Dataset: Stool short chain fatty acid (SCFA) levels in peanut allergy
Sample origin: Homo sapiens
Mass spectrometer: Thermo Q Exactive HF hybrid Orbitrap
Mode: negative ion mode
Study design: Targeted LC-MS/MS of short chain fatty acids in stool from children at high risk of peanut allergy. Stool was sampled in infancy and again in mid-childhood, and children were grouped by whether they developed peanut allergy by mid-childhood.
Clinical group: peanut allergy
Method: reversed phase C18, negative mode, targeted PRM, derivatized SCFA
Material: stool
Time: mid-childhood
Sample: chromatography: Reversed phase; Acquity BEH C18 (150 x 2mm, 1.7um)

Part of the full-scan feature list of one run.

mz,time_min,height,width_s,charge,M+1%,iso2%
313.8501,4.06,1.2e4,2,-,-,-
164.8970,4.06,1.2e4,2,-,-,-
344.8517,4.06,1.2e4,3,-,-,-
348.8127,4.06,1.2e4,2,-,-,-
407.7822,4.06,1.1e4,1,-,-,-
253.9040,4.06,1.1e4,4,-,-,-
463.7689,4.06,1.1e4,1,-,-,-
378.8525,4.06,1.1e4,2,-,-,-
186.9336,4.07,2.9e4,6,-,-,-
455.7877,4.07,2.8e4,3,-,-,-
165.8938,4.07,2.8e4,3,-,-,-
320.8915,4.07,2.8e4,4,-,-,-
385.8341,4.07,2.3e4,5,-,-,-
266.8551,4.07,2.2e4,2,-,-,-
233.8563,4.07,2.2e4,3,-,-,-
268.8689,4.07,2.0e4,4,-,-,-
312.8597,4.07,1.9e4,4,-,-,-
286.8417,4.07,1.9e4,2,-,-,-
388.8011,4.07,1.7e4,4,-,-,-
251.8224,4.07,1.7e4,2,-,-,-
236.8780,4.07,1.6e4,4,-,-,-
183.9128,4.07,1.4e4,22,-,-,-
288.8595,4.07,1.3e4,2,-,-,-
468.8177,4.07,1.3e4,3,-,-,-
190.9469,4.07,1.3e4,2,-,-,-
314.8513,4.07,1.2e4,1,-,-,-
442.7726,4.07,1.1e4,2,-,-,-
379.8214,4.07,3.0e4,5,-,-,-
297.8277,4.07,2.8e4,5,-,-,-
420.8603,4.07,2.5e4,13,-,-,-
306.8597,4.07,2.4e4,7,-,-,-
150.9337,4.07,1.9e4,6,-,-,-
198.9212,4.07,1.9e4,5,-,-,-
419.8560,4.07,1.5e4,6,-,-,-
176.8837,4.07,1.3e4,4,-,-,-
327.8439,4.07,1.3e4,2,-,-,-
383.8577,4.07,1.2e4,3,-,-,-
242.8876,4.07,1.1e4,2,-,-,-
263.8898,4.08,2.4e4,7,-,-,-
237.8882,4.08,2.3e4,6,-,-,-
198.8851,4.08,2.2e4,12,-,-,-
410.8433,4.08,2.1e4,5,-,-,-
484.8352,4.08,2.0e4,8,-,-,-
211.9144,4.08,1.8e4,8,-,-,-
226.8994,4.08,1.7e4,4,-,-,-
201.9422,4.08,1.6e4,7,-,-,-
267.8873,4.08,1.4e4,24,-,-,-
391.8609,4.08,1.2e4,4,-,-,-
266.9097,4.08,1.1e4,10,-,-,-
202.9287,4.08,9.9e3,4,-,-,-
359.8403,4.08,9.5e3,3,-,-,-
152.9247,4.08,2.5e4,13,-,-,-
408.8489,4.08,2.1e4,5,-,-,-
278.8537,4.08,2.0e4,9,-,-,-
447.8277,4.08,1.9e4,7,-,-,-
249.9425,4.08,1.8e4,6,-,-,-
266.8733,4.08,1.7e4,8,-,-,-
200.8806,4.08,1.5e4,6,-,-,-
446.7670,4.08,1.5e4,3,-,-,-
316.8703,4.08,1.3e4,7,-,-,-
229.9526,4.08,1.3e4,8,-,-,-
267.9092,4.08,1.3e4,9,-,-,-
154.9229,4.08,1.3e4,2,-,-,-
384.8579,4.08,1.2e4,6,-,-,-
465.8248,4.08,1.2e4,6,-,-,-
175.9413,4.08,1.2e4,14,-,-,-
425.8459,4.08,1.2e4,5,-,-,-
159.9463,4.08,1.1e4,6,-,-,-
407.8999,4.08,1.1e4,9,-,-,-
382.8624,4.08,1.1e4,5,-,-,-
296.8643,4.08,1.0e4,2,-,-,-
150.9156,4.08,9.6e3,4,-,-,-
447.8149,4.08,9.4e3,4,-,-,-
204.9368,4.09,3.1e4,7,-,-,-
327.9745,4.09,2.9e4,60,-,-,-
439.8153,4.09,1.9e4,8,-,-,-
223.9024,4.09,1.9e4,8,-,-,-
418.8466,4.09,1.9e4,8,-,-,-
492.8066,4.09,1.8e4,17,-,-,-
248.9222,4.09,1.8e4,8,-,-,-
283.9474,4.09,1.7e4,8,-,-,-
349.9022,4.09,1.4e4,8,-,-,-
276.9225,4.09,1.3e4,7,-,-,-
213.8875,4.09,1.3e4,18,-,-,-
308.8574,4.09,1.2e4,4,-,-,-
441.8098,4.09,1.2e4,3,-,-,-
374.8474,4.09,1.1e4,3,-,-,-
177.9405,4.09,1.1e4,16,-,-,-
478.8185,4.09,1.1e4,4,-,-,-
345.8946,4.09,9.7e3,12,-,-,-
182.9882,4.09,9.3e3,4,-,-,-
398.8874,4.09,3.0e4,15,-,-,-
411.8944,4.09,2.4e4,20,-,-,-
277.9070,4.09,2.1e4,12,-,-,-
435.8949,4.09,1.9e4,7,-,-,-
303.8968,4.09,1.5e4,8,-,-,-
195.9068,4.09,1.5e4,13,-,-,-
249.9194,4.09,1.4e4,26,-,-,-
237.9078,4.09,1.4e4,3,-,-,-
469.8706,4.09,1.3e4,4,-,-,-
319.8898,4.09,1.3e4,16,-,-,-
398.8424,4.09,1.2e4,6,-,-,-
394.8426,4.09,1.1e4,8,-,-,-
186.8877,4.09,9.0e3,1,-,-,-
264.9098,4.10,2.8e4,13,-,-,-
273.9190,4.10,2.8e4,22,-,-,-
300.9192,4.10,2.7e4,9,-,-,-
265.9110,4.10,2.5e4,14,-,-,-
482.8126,4.10,2.1e4,13,-,-,-
273.9237,4.10,1.9e4,28,-,-,-
207.9845,4.10,1.8e4,13,-,-,-
297.9251,4.10,1.8e4,6,-,-,-
269.9066,4.10,1.7e4,25,-,-,-
410.8133,4.10,1.6e4,15,-,-,-
184.8969,4.10,1.4e4,12,-,-,-
373.8880,4.10,1.2e4,6,-,-,-
437.8316,4.10,9.0e3,4,-,-,-
235.9910,4.10,2.4e4,4,-,-,-
213.8731,4.10,2.2e4,10,-,-,-
464.8793,4.10,2.0e4,12,-,-,-
174.9969,4.10,1.9e4,5,-,-,-
257.8196,4.10,1.9e4,15,-,-,-
255.8224,4.10,1.9e4,18,-,-,-
159.8594,4.10,1.7e4,11,-,-,-
156.9869,4.10,1.3e4,30,-,-,-
161.9251,4.10,1.1e4,6,-,-,-
218.9634,4.10,9.7e3,13,-,-,-
281.0897,4.10,3.1e4,5,-,-,-
249.0633,4.10,2.2e4,4,-,-,-
387.8347,4.10,2.1e4,8,-,-,-
455.8223,4.10,1.6e4,8,-,-,-
355.8940,4.10,1.2e4,24,-,-,-
367.8157,4.10,1.2e4,4,-,-,-
451.8090,4.10,1.2e4,7,-,-,-
388.8526,4.10,1.1e4,2,-,-,-
240.0628,4.11,3.0e4,5,-,-,-
157.8623,4.11,2.7e4,9,-,-,-
458.8628,4.11,2.5e4,15,-,-,-
392.8706,4.11,2.3e4,16,-,-,-
289.8910,4.11,2.2e4,9,-,-,-
325.9071,4.11,1.9e4,12,-,-,-
360.8817,4.11,1.1e4,4,-,-,-
233.9994,4.11,1.0e4,4,-,-,-
354.8967,4.11,9.3e3,5,-,-,-
279.9552,4.11,2.8e4,16,-,-,-
292.9095,4.11,2.7e4,31,-,-,-
235.8627,4.11,2.4e4,8,-,-,-
274.8594,4.11,2.0e4,9,-,-,-
287.9063,4.11,1.8e4,40,-,-,-
207.8784,4.11,1.8e4,9,-,-,-
252.8837,4.11,1.5e4,17,-,-,-
332.8975,4.11,1.3e4,15,-,-,-
288.9150,4.11,1.2e4,7,-,-,-
200.9979,4.11,1.1e4,4,-,-,-
387.8769,4.11,8.5e3,2,-,-,-
326.8551,4.12,1.9e4,9,-,-,-
320.8715,4.12,1.2e4,14,-,-,-
244.1545,4.12,1.0e4,7,-,-,-
214.1075,4.12,9.7e3,7,-,-,-
364.8749,4.12,9.4e3,4,-,-,-
466.8750,4.12,9.0e3,2,-,-,-
437.8492,4.12,2.2e4,7,-,-,-
405.8768,4.12,2.1e4,24,-,-,-
369.9063,4.12,2.1e4,55,-,-,-
417.9259,4.12,1.2e4,23,-,-,-
272.9250,4.12,8.1e3,2,-,-,-
282.9542,4.13,2.0e4,12,-,-,-
229.8744,4.13,1.9e4,29,-,-,-
377.8582,4.13,1.3e4,44,-,-,-
353.8572,4.13,1.3e4,7,-,-,-
233.0069,4.13,1.3e4,5,-,-,-
359.8533,4.13,1.2e4,9,-,-,-
279.9024,4.13,8.3e3,6,-,-,-
334.8609,4.13,7.7e3,3,-,-,-
286.9087,4.13,2.9e4,34,-,-,-
321.9431,4.13,1.9e4,31,-,-,-
219.8454,4.13,9.9e3,3,-,-,-
186.8923,4.13,9.8e3,3,-,-,-
365.8899,4.14,2.1e4,14,-,-,-
299.9914,4.14,1.8e4,6,-,-,-
199.9394,4.14,1.2e4,17,-,-,-
281.8553,4.14,1.1e4,1,-,-,-
264.9143,4.14,9.3e3,3,-,-,-
332.9227,4.14,9.0e3,3,-,-,-
300.9234,4.14,8.6e3,2,-,-,-
282.8802,4.14,7.9e3,6,-,-,-
388.8012,4.14,9.7e3,2,-,-,-
314.8514,4.14,9.2e3,2,-,-,-
155.0307,4.14,7.0e3,2,-,-,-
369.8614,4.14,2.5e4,36,-,-,-
295.9058,4.14,1.1e4,23,-,-,-
191.1074,4.14,9.2e3,4,-,-,-
309.8947,4.14,9.0e3,3,-,-,-
359.8397,4.14,8.6e3,3,-,-,-
318.8757,4.15,2.1e4,15,-,-,-
166.0139,4.15,1.2e4,8,-,-,-
443.8663,4.15,2.9e4,97,-,-,-
355.8560,4.15,1.3e4,10,-,-,-
407.8729,4.15,1.2e4,42,-,-,-
314.9246,4.15,7.7e3,2,-,-,-
173.0815,4.15,7.6e3,2,-,-,-
309.8706,4.16,3.0e4,42,-,-,-
399.9206,4.16,2.4e4,16,-,-,-
267.8485,4.16,2.4e4,27,-,-,-
255.9512,4.16,2.4e4,64,-,-,-
282.9501,4.16,2.1e4,68,-,-,-
315.8644,4.16,1.8e4,24,-,-,-
321.9044,4.16,1.7e4,22,-,-,-
184.8893,4.16,1.2e4,21,-,-,-
218.9703,4.16,1.1e4,29,-,-,-
192.9708,4.16,1.0e4,19,-,-,-
262.9209,4.16,8.1e3,3,-,-,-
240.9031,4.16,7.9e3,5,-,-,-
231.8713,4.16,7.8e3,4,-,-,-
242.8876,4.16,7.7e3,3,-,-,-
277.9146,4.16,2.1e4,46,-,-,-
460.8581,4.16,1.5e4,8,-,-,-
291.8656,4.16,1.4e4,29,-,-,-
489.8306,4.16,1.3e4,22,-,-,-
239.0150,4.16,9.1e3,3,-,-,-
222.9062,4.16,8.4e3,4,-,-,-
235.9907,4.17,2.4e4,9,-,-,-
241.8923,4.17,2.0e4,41,-,-,-
316.9066,4.17,1.3e4,25,-,-,-
250.8844,4.17,8.5e3,2,-,-,-
316.8879,4.17,1.6e4,25,-,-,-
495.8471,4.17,1.3e4,25,-,-,-
411.8556,4.17,1.0e4,7,-,-,-
486.8343,4.17,8.9e3,4,-,-,-
263.9156,4.17,6.9e3,4,-,-,-
174.9967,4.18,2.4e4,9,-,-,-
339.8852,4.18,1.6e4,28,-,-,-
181.0160,4.18,1.2e4,10,-,-,-
294.8856,4.18,1.0e4,2,-,-,-
281.8553,4.18,8.5e3,25,-,-,-
188.8873,4.18,1.4e4,18,-,-,-
209.9292,4.18,7.8e3,1,-,-,-
243.0111,4.18,6.8e3,3,-,-,-
234.9344,4.18,1.1e4,28,-,-,-
182.9882,4.18,7.2e3,6,-,-,-
333.8780,4.18,7.2e3,3,-,-,-
290.8543,4.19,6.9e3,3,-,-,-
161.9251,4.19,8.8e3,8,-,-,-
169.0501,4.19,6.7e3,2,-,-,-
202.9608,4.20,1.3e4,13,-,-,-
151.0394,4.20,9.9e3,3,-,-,-
169.8332,4.20,8.1e3,4,-,-,-
219.8454,4.20,8.0e3,4,-,-,-
223.9181,4.20,7.5e3,1,-,-,-
309.8801,4.20,1.2e4,19,-,-,-
237.9078,4.20,9.1e3,6,-,-,-
153.9326,4.20,8.8e3,10,-,-,-
228.9603,4.21,1.3e4,15,-,-,-
154.8977,4.21,8.6e3,8,-,-,-
303.9325,4.21,8.0e3,5,-,-,-
211.9080,4.21,8.0e3,8,-,-,-
277.8772,4.22,2.3e4,43,-,-,-
421.8432,4.22,1.4e4,23,-,-,-
323.9010,4.22,1.2e4,29,-,-,-
198.9214,4.22,1.1e4,5,-,-,-
353.8571,4.22,1.1e4,4,-,-,-
370.0900,4.22,8.9e3,3,-,-,-
276.9226,4.22,1.2e4,12,-,-,-
237.8976,4.22,9.8e3,8,-,-,-
237.9248,4.23,1.4e4,36,-,-,-
369.8446,4.23,6.9e3,4,-,-,-
475.8607,4.23,6.5e3,2,-,-,-
223.9021,4.24,1.4e4,3,-,-,-
277.9371,4.24,5.8e3,3,-,-,-
415.8674,4.24,1.3e4,42,-,-,-
332.9226,4.24,1.1e4,5,-,-,-
173.1179,4.24,1.1e4,35,-,-,-
215.9049,4.24,7.4e3,3,-,-,-
179.9023,4.24,7.3e3,3,-,-,-
247.8850,4.24,7.0e3,4,-,-,-
210.9370,4.24,6.2e3,3,-,-,-
325.8629,4.24,1.2e4,24,-,-,-
350.1114,4.24,1.0e4,5,-,-,-
271.9023,4.24,9.0e3,21,-,-,-
178.9937,4.24,8.1e3,5,-,-,-
222.9062,4.24,8.0e3,2,-,-,-
389.8923,4.24,7.8e3,4,-,-,-
188.9489,4.24,7.4e3,5,-,-,-
240.9248,4.24,7.2e3,2,-,-,-
181.9372,4.25,1.7e4,27,-,-,-
308.1370,4.25,1.1e4,5,-,-,-
282.8802,4.25,9.1e3,18,-,-,-
236.9124,4.25,8.2e3,15,-,-,-
294.9154,4.25,7.7e3,2,-,-,-
209.9292,4.25,7.1e3,6,-,-,-
219.8454,4.25,7.0e3,2,-,-,-
264.9290,4.25,6.8e3,1,-,-,-
423.8436,4.25,6.0e3,3,-,-,-
235.8620,4.25,2.2e4,8,-,-,-
197.0429,4.25,9.2e3,47,-,-,-
309.8948,4.25,8.3e3,9,-,-,-
242.8768,4.25,6.5e3,4,-,-,-
320.1370,4.26,1.6e4,6,-,-,-
223.9021,4.26,1.4e4,1,-,-,-
155.0455,4.26,1.3e4,27,-,-,-
305.8612,4.26,9.6e3,5,-,-,-
402.8995,4.26,1.1e4,30,-,-,-
189.0530,4.26,9.2e3,5,-,-,-
166.0138,4.26,8.7e3,2,-,-,-
154.9276,4.26,7.9e3,4,-,-,-
215.9265,4.26,7.3e3,8,-,-,-
227.9669,4.26,6.2e3,2,-,-,-
172.9821,4.27,1.2e4,32,-,-,-
163.0394,4.27,9.2e3,25,-,-,-
155.0707,4.27,7.4e3,5,-,-,-
301.8784,4.27,5.3e3,1,-,-,-
369.9224,4.27,1.2e4,38,-,-,-
455.8222,4.27,6.6e3,3,-,-,-
240.9030,4.28,8.8e3,8,-,-,-
439.8153,4.28,7.9e3,2,-,-,-
460.8578,4.28,7.8e3,13,-,-,-
389.8924,4.28,7.2e3,2,-,-,-
327.8603,4.28,6.9e3,3,-,-,-
185.9157,4.28,6.7e3,3,-,-,-
222.9617,4.28,6.2e3,4,-,-,-
339.9113,4.28,1.6e4,4,-,-,-
188.9072,4.28,1.6e4,60,-,-,-
180.9297,4.28,1.3e4,13,-,-,-
151.0393,4.28,9.8e3,27,-,-,-
185.0427,4.28,7.3e3,5,-,-,-
322.8638,4.28,7.3e3,4,-,-,-
171.9405,4.28,6.7e3,13,-,-,-
312.8589,4.28,6.7e3,3,-,-,-
342.9481,4.28,6.5e3,3,-,-,-
248.9002,4.29,3.2e4,126,-,-,-
174.9145,4.29,2.4e4,7,-,-,-
237.8977,4.29,8.9e3,11,-,-,-
222.9062,4.29,7.9e3,16,-,-,-
345.8945,4.29,6.3e3,2,-,-,-
301.9348,4.29,2.3e4,44,-,-,-
237.9078,4.29,9.3e3,9,-,-,-
214.1074,4.30,6.7e3,4,-,-,-
336.8915,4.30,6.2e3,2,-,-,-
283.9138,4.30,2.9e4,64,-,-,-
429.8604,4.30,1.5e4,61,-,-,-
406.2581,4.30,1.3e4,4,-,-,-
166.0136,4.30,1.2e4,3,-,-,-
345.8649,4.30,9.0e3,12,-,-,-
342.8555,4.30,8.7e3,1,-,-,-
244.9398,4.30,8.2e3,8,-,-,-
433.8376,4.30,7.6e3,2,-,-,-
169.0864,4.30,7.6e3,11,-,-,-
182.9882,4.30,6.0e3,2,-,-,-
207.0510,4.31,8.8e3,25,-,-,-
191.1074,4.31,8.6e3,23,-,-,-
303.9504,4.31,1.5e4,32,-,-,-
295.8823,4.31,1.1e4,32,-,-,-
242.8876,4.31,6.5e3,2,-,-,-
277.9371,4.31,9.1e3,2,-,-,-
281.0896,4.32,2.7e4,4,-,-,-
353.8573,4.32,1.1e4,5,-,-,-
360.9750,4.32,9.3e3,5,-,-,-
249.0632,4.32,8.5e3,3,-,-,-
320.8715,4.32,8.2e3,2,-,-,-
178.9937,4.32,7.2e3,3,-,-,-
288.9151,4.32,6.6e3,4,-,-,-
154.9180,4.32,2.5e4,66,-,-,-
235.9909,4.32,2.2e4,7,-,-,-
226.9277,4.32,1.4e4,50,-,-,-
156.9151,4.32,9.7e3,34,-,-,-
299.8282,4.32,8.8e3,7,-,-,-
344.8226,4.32,6.7e3,2,-,-,-
219.8454,4.32,6.3e3,3,-,-,-
370.8873,4.33,1.6e4,91,-,-,-
207.9846,4.33,1.4e4,7,-,-,-
272.9547,4.33,9.7e3,53,-,-,-
231.8714,4.33,8.1e3,3,-,-,-
345.8946,4.33,7.9e3,7,-,-,-
189.0529,4.33,7.6e3,9,-,-,-
154.9458,4.33,7.2e3,4,-,-,-
254.9419,4.33,6.9e3,11,-,-,-
179.9022,4.33,6.0e3,2,-,-,-
305.9181,4.33,1.9e4,71,-,-,-
332.8975,4.33,7.9e3,6,-,-,-
180.8126,4.33,7.9e3,6,-,-,-
422.9458,4.33,6.0e3,2,-,-,-
232.9982,4.34,1.1e4,32,-,-,-
166.0134,4.34,8.3e3,2,-,-,-
433.8376,4.34,7.4e3,1,-,-,-
190.9492,4.34,5.9e3,1,-,-,-
174.9969,4.34,2.3e4,7,-,-,-
343.8677,4.34,2.2e4,66,-,-,-
223.9022,4.35,1.6e4,32,-,-,-
154.9229,4.35,8.7e3,7,-,-,-
189.9208,4.35,6.4e3,2,-,-,-
286.9703,4.35,2.6e4,59,-,-,-
274.8594,4.35,6.6e3,5,-,-,-
168.9197,4.35,6.0e3,2,-,-,-
345.9023,4.35,3.0e4,68,-,-,-
219.9312,4.35,1.9e4,41,-,-,-
211.9080,4.35,8.4e3,8,-,-,-
242.8759,4.35,7.5e3,12,-,-,-
250.8844,4.35,7.3e3,6,-,-,-
198.9218,4.35,6.6e3,5,-,-,-
447.8278,4.35,6.5e3,2,-,-,-
